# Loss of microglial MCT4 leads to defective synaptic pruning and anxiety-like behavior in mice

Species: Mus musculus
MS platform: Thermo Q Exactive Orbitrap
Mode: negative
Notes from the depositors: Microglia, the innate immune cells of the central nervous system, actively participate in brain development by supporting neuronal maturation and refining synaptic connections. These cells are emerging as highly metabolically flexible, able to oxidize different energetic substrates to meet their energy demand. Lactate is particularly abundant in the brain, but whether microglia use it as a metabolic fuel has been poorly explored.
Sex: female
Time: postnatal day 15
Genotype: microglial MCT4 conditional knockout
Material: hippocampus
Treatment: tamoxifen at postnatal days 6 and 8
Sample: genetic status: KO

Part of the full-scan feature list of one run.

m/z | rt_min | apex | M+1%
94.003 | 1.15 | 6.9e3 | -
149.046 | 1.15 | 5.6e3 | -
230.904 | 1.15 | 5.4e3 | -
204.063 | 1.15 | 5.2e3 | -
91.920 | 1.15 | 4.4e3 | -
168.988 | 1.15 | 4.1e3 | -
92.032 | 1.15 | 3.7e3 | -
202.996 | 1.15 | 3.7e3 | -
199.133 | 1.15 | 3.6e3 | -
74.960 | 1.15 | 3.5e3 | -
159.066 | 1.15 | 3.3e3 | -
112.039 | 1.16 | 1.0e4 | -
196.894 | 1.16 | 6.3e3 | -
241.059 | 1.16 | 3.7e3 | -
108.044 | 1.16 | 3.6e3 | -
139.039 | 1.16 | 3.3e3 | -
140.034 | 1.18 | 4.8e3 | -
161.045 | 1.18 | 4.6e3 | -
144.110 | 1.18 | 3.5e3 | -
128.045 | 1.19 | 4.8e3 | -
218.925 | 1.19 | 3.6e3 | -
192.910 | 1.20 | 8.8e3 | -
185.081 | 1.20 | 4.0e3 | -
99.018 | 1.21 | 9.5e4 | -
85.003 | 1.21 | 5.5e4 | -
84.008 | 1.21 | 3.8e4 | -
96.008 | 1.21 | 2.2e4 | -
90.018 | 1.21 | 1.3e4 | -
115.013 | 1.21 | 1.1e4 | -
126.029 | 1.21 | 1.0e4 | -
166.061 | 1.21 | 8.8e3 | -
232.058 | 1.21 | 8.8e3 | -
104.024 | 1.21 | 7.5e3 | -
79.029 | 1.21 | 6.9e3 | -
96.055 | 1.21 | 5.7e3 | -
112.003 | 1.21 | 4.9e3 | -
173.056 | 1.21 | 4.5e3 | -
94.039 | 1.21 | 4.3e3 | -
170.056 | 1.21 | 4.1e3 | -
143.914 | 1.21 | 4.0e3 | -
238.870 | 1.21 | 4.0e3 | -
137.046 | 1.21 | 4.0e3 | -
112.014 | 1.21 | 3.7e3 | -
142.982 | 1.21 | 3.7e3 | -
171.076 | 1.21 | 3.6e3 | -
73.039 | 1.21 | 1.1e4 | -
182.988 | 1.21 | 3.8e3 | -
234.872 | 1.22 | 3.6e3 | -
156.920 | 1.24 | 9.8e3 | -
215.009 | 1.24 | 5.6e3 | -
122.958 | 1.24 | 4.3e3 | -
303.083 | 1.24 | 4.1e3 | -
131.081 | 1.24 | 3.5e3 | -
285.083 | 1.24 | 3.4e3 | -
100.998 | 1.25 | 5.5e4 | -
153.029 | 1.26 | 4.8e3 | -
118.941 | 1.26 | 5.7e3 | -
83.032 | 1.26 | 3.3e3 | -
161.011 | 1.26 | 3.0e3 | -
199.133 | 1.26 | 3.0e3 | -
96.983 | 1.29 | 6.4e3 | -
116.924 | 1.29 | 5.8e3 | -
187.097 | 1.29 | 5.5e3 | -
125.059 | 1.29 | 4.0e3 | -
299.098 | 1.29 | 3.8e3 | -
177.040 | 1.29 | 3.5e3 | -
360.976 | 1.29 | 3.1e3 | -
72.992 | 1.30 | 2.7e4 | -
138.030 | 1.30 | 8.9e3 | -
69.016 | 1.30 | 8.2e3 | -
81.044 | 1.30 | 7.5e3 | -
131.045 | 1.30 | 6.2e3 | -
137.890 | 1.30 | 5.6e3 | -
156.954 | 1.30 | 4.7e3 | -
131.035 | 1.30 | 4.5e3 | -
80.024 | 1.30 | 3.5e3 | -
99.055 | 1.30 | 3.2e3 | -
151.061 | 1.30 | 3.1e3 | -
86.023 | 1.31 | 9.0e4 | -
113.034 | 1.31 | 5.9e4 | -
116.034 | 1.31 | 1.8e4 | -
132.922 | 1.31 | 1.5e4 | -
73.015 | 1.31 | 9.3e3 | -
102.018 | 1.32 | 2.0e4 | -
144.110 | 1.32 | 3.5e3 | -
122.974 | 1.32 | 3.4e3 | -
240.870 | 1.32 | 6.7e3 | -
244.982 | 1.32 | 4.2e3 | -
93.027 | 1.32 | 3.3e3 | -
166.983 | 1.33 | 8.6e3 | -
109.003 | 1.33 | 4.3e3 | -
142.982 | 1.33 | 3.5e3 | -
212.910 | 1.33 | 3.2e3 | -
116.053 | 1.34 | 5.3e3 | -
188.979 | 1.34 | 4.3e3 | -
285.083 | 1.34 | 4.2e3 | -
283.264 | 1.34 | 3.7e3 | -
92.032 | 1.34 | 3.6e3 | -
190.954 | 1.35 | 3.4e3 | -
199.892 | 1.36 | 4.8e3 | -
323.921 | 1.36 | 4.0e3 | -
143.914 | 1.36 | 3.6e3 | -
114.029 | 1.36 | 3.5e3 | -
252.925 | 1.36 | 3.4e3 | -
212.916 | 1.37 | 6.5e3 | -
112.998 | 1.37 | 4.2e3 | -
116.024 | 1.37 | 3.9e3 | -
241.082 | 1.38 | 1.0e4 | -
202.996 | 1.38 | 3.7e3 | -
147.066 | 1.38 | 3.0e3 | -
287.088 | 1.39 | 5.7e3 | -
175.963 | 1.39 | 4.1e3 | -
238.869 | 1.40 | 4.6e3 | -
210.958 | 1.41 | 2.2e4 | -
216.853 | 1.41 | 7.6e3 | -
170.905 | 1.41 | 7.2e3 | -
130.094 | 1.41 | 4.8e3 | -
134.938 | 1.41 | 4.6e3 | -
230.904 | 1.41 | 4.3e3 | -
238.912 | 1.41 | 4.3e3 | -
155.902 | 1.41 | 4.1e3 | -
192.948 | 1.41 | 3.8e3 | -
111.044 | 1.41 | 3.8e3 | -
74.960 | 1.41 | 3.8e3 | -
202.977 | 1.41 | 3.8e3 | -
247.935 | 1.41 | 3.7e3 | -
187.987 | 1.41 | 3.3e3 | -
223.976 | 1.41 | 3.3e3 | -
125.023 | 1.41 | 3.0e3 | -
194.981 | 1.42 | 8.8e3 | -
184.949 | 1.42 | 4.6e3 | -
156.004 | 1.42 | 4.1e3 | -
207.998 | 1.42 | 3.7e3 | -
237.871 | 1.42 | 3.6e3 | -
137.935 | 1.42 | 3.1e3 | -
311.013 | 1.42 | 3.0e3 | -
156.942 | 1.43 | 1.6e4 | -
224.973 | 1.43 | 5.0e3 | -
116.932 | 1.43 | 4.5e3 | -
214.896 | 1.44 | 4.9e3 | -
226.948 | 1.44 | 4.3e3 | -
227.041 | 1.44 | 3.2e3 | -
96.959 | 1.46 | 7.2e4 | -
156.000 | 1.46 | 8.8e3 | -
132.981 | 1.47 | 9.8e4 | -
222.976 | 1.47 | 2.5e4 | -
96.976 | 1.47 | 2.0e4 | -
164.938 | 1.47 | 8.3e3 | -
134.959 | 1.47 | 6.8e3 | -
187.918 | 1.47 | 5.4e3 | -
206.949 | 1.47 | 4.3e3 | -
199.133 | 1.47 | 3.4e3 | -
170.056 | 1.47 | 3.4e3 | -
274.932 | 1.47 | 3.1e3 | -
200.968 | 1.48 | 7.7e3 | -
146.995 | 1.48 | 3.6e3 | -
145.050 | 1.49 | 4.0e3 | -
142.061 | 1.49 | 3.6e3 | -
139.039 | 1.49 | 3.4e3 | -
270.942 | 1.50 | 6.2e3 | -
175.061 | 1.50 | 4.3e3 | -
222.914 | 1.50 | 5.1e3 | -
229.929 | 1.51 | 1.3e4 | -
312.095 | 1.51 | 4.9e3 | -
116.931 | 1.51 | 4.2e3 | -
322.923 | 1.51 | 3.5e3 | -
106.917 | 1.51 | 3.5e3 | -
202.996 | 1.51 | 3.3e3 | -
156.954 | 1.51 | 3.1e3 | -
100.998 | 1.52 | 5.5e4 | -
159.014 | 1.52 | 2.4e4 | -
169.908 | 1.52 | 2.1e4 | -
168.910 | 1.52 | 1.9e4 | -
180.965 | 1.52 | 1.4e4 | -
152.970 | 1.52 | 1.4e4 | -
172.885 | 1.52 | 1.2e4 | -
99.990 | 1.52 | 9.0e3 | -
80.000 | 1.52 | 4.6e3 | -
168.948 | 1.53 | 4.2e4 | -
157.050 | 1.53 | 3.0e3 | -
144.974 | 1.56 | 5.8e3 | -
109.003 | 1.56 | 4.3e3 | -
183.909 | 1.56 | 4.1e3 | -
176.933 | 1.56 | 3.5e3 | -
171.076 | 1.56 | 3.1e3 | -
175.995 | 1.56 | 6.9e3 | -
74.992 | 1.57 | 8.1e3 | -
92.032 | 1.57 | 3.7e3 | -
171.923 | 1.57 | 3.7e3 | -
196.943 | 1.58 | 4.6e4 | -
238.954 | 1.58 | 3.2e4 | -
153.913 | 1.58 | 1.7e4 | -
211.918 | 1.58 | 1.1e4 | -
152.914 | 1.58 | 9.5e3 | -
122.958 | 1.58 | 4.8e3 | -
276.955 | 1.58 | 4.3e3 | -
94.976 | 1.58 | 4.2e3 | -
190.929 | 1.58 | 3.8e3 | -
246.962 | 1.58 | 3.5e3 | -
93.000 | 1.58 | 3.1e3 | -
